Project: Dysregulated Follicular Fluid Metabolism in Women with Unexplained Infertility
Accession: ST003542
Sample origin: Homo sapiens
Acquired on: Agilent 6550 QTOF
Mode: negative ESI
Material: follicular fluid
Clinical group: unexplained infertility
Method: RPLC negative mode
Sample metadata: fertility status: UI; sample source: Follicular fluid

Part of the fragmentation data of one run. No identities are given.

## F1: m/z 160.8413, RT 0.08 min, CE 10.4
(116.9192, 100)

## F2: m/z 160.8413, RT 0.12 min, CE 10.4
(116.9228, 28)
(118.0286, 36)
(160.8401, 100)

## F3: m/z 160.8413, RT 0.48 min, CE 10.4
(118.9269, 6)
(160.8439, 100)

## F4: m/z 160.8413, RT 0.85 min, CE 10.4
(109.0261, 18)
(118.0199, 36)
(125.8764, 14)
(160.8449, 100)

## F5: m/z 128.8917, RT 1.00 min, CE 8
(128.8880, 100)
(128.9333, 6)
(129.0363, 1)
(129.1233, 1)

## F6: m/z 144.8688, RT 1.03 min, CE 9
(105.7534, 11)
(144.8685, 100)

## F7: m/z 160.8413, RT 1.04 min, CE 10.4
(118.0286, 13)
(118.9194, 18)
(120.9364, 15)
(160.8404, 100)

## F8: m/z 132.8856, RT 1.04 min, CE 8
(132.8691, 75)
(132.8858, 100)

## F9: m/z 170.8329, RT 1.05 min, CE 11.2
(114.9060, 52)
(136.8360, 68)
(136.8634, 100)

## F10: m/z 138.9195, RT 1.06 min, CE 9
(138.9165, 100)

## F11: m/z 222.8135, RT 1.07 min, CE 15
(124.0133, 46)
(128.8908, 7)
(154.9067, 17)
(155.8833, 8)
(166.9903, 45)
(167.0202, 100)
(168.0284, 41)

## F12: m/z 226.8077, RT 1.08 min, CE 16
(110.1415, 43)
(130.8821, 79)
(167.0133, 34)
(169.0134, 100)
(170.8738, 38)

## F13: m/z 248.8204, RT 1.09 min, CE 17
(109.0297, 41)
(111.0023, 85)
(128.8929, 25)
(130.8876, 100)
(130.9127, 6)
(131.8879, 25)
(132.8861, 93)
(134.8815, 50)

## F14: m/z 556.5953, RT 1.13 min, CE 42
(102.9570, 14)
(146.9794, 12)
(150.8605, 10)
(150.8859, 100)
(152.8822, 56)
(154.8803, 11)
(208.8449, 37)
(210.8382, 20)
(212.8390, 12)
(245.0291, 5)
(266.8028, 29)
(268.7991, 18)
(270.7990, 6)
(372.8122, 5)

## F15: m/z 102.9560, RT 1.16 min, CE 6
(102.9517, 100)

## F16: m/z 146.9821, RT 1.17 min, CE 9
(104.9564, 100)
(138.8637, 42)

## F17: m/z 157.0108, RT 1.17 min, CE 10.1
(113.0084, 100)
(114.9880, 89)

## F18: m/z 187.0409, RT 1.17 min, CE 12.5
(107.0429, 35)
(108.0512, 100)
(109.0343, 50)
(115.0222, 46)
(117.0283, 20)
(129.0168, 21)
(129.0521, 29)
(130.0505, 35)
(172.9714, 34)
(187.0378, 66)

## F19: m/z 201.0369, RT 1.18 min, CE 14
(106.0366, 20)
(108.0218, 23)
(109.0409, 33)
(115.0217, 11)
(116.0500, 12)
(123.0411, 6)
(123.9984, 6)
(127.0511, 90)
(128.0317, 27)
(131.0236, 9)
(141.0968, 10)
(143.0317, 13)
(145.0609, 100)
(145.0984, 8)

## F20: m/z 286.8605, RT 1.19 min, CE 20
(102.9557, 100)
(103.0396, 43)
(104.9529, 69)
(114.0305, 59)
(116.0438, 27)
(128.0303, 47)
(128.0419, 18)
(145.0616, 31)
(146.9845, 67)
(147.0593, 31)
(154.8809, 34)
(163.0501, 35)
(219.0605, 25)
(222.0293, 34)

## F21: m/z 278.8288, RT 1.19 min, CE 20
(102.9488, 22)
(111.0184, 22)
(124.0147, 48)
(127.0521, 36)
(145.0618, 29)
(145.0935, 20)
(152.8823, 18)
(154.0534, 19)
(160.0641, 23)
(166.9969, 21)
(176.0410, 25)
(176.9777, 20)
(237.0249, 26)
(237.0886, 100)

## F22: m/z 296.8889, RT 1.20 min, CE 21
(102.9568, 7)
(103.0392, 4)
(104.9531, 4)
(145.0612, 3)
(237.0900, 100)
(238.0918, 14)
(239.0867, 17)

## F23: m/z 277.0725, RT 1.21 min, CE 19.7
(108.9899, 39)
(113.0139, 28)
(115.0199, 40)
(116.0097, 28)
(124.0079, 49)
(128.0562, 37)
(152.8788, 29)
(154.0546, 31)
(167.0205, 100)
(187.0383, 45)
(205.9859, 27)
(219.0767, 46)
(237.0896, 28)
(277.0716, 28)

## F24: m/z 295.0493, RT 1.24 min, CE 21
(237.0913, 100)
(238.0938, 11)
(239.0862, 6)

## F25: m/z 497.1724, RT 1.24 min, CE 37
(237.0910, 100)
(238.0934, 7)

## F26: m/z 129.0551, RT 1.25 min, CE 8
(129.0501, 100)

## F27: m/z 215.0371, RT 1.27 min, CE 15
(100.0390, 23)
(101.0739, 23)
(103.0405, 70)
(113.0732, 12)
(124.0115, 40)
(127.8712, 28)
(133.0621, 30)
(145.0820, 33)
(146.0633, 26)
(146.0783, 12)
(148.0855, 29)
(149.0263, 24)
(154.0979, 100)
(174.0809, 39)

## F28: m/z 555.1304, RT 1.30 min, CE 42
(237.0901, 100)
(238.0920, 7)
(239.0886, 4)
(295.0493, 4)

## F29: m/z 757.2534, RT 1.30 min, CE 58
(237.0905, 100)
(238.0937, 8)
(239.0858, 5)

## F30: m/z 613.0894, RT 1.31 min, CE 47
(237.0902, 100)
(238.0928, 11)
(295.0477, 4)
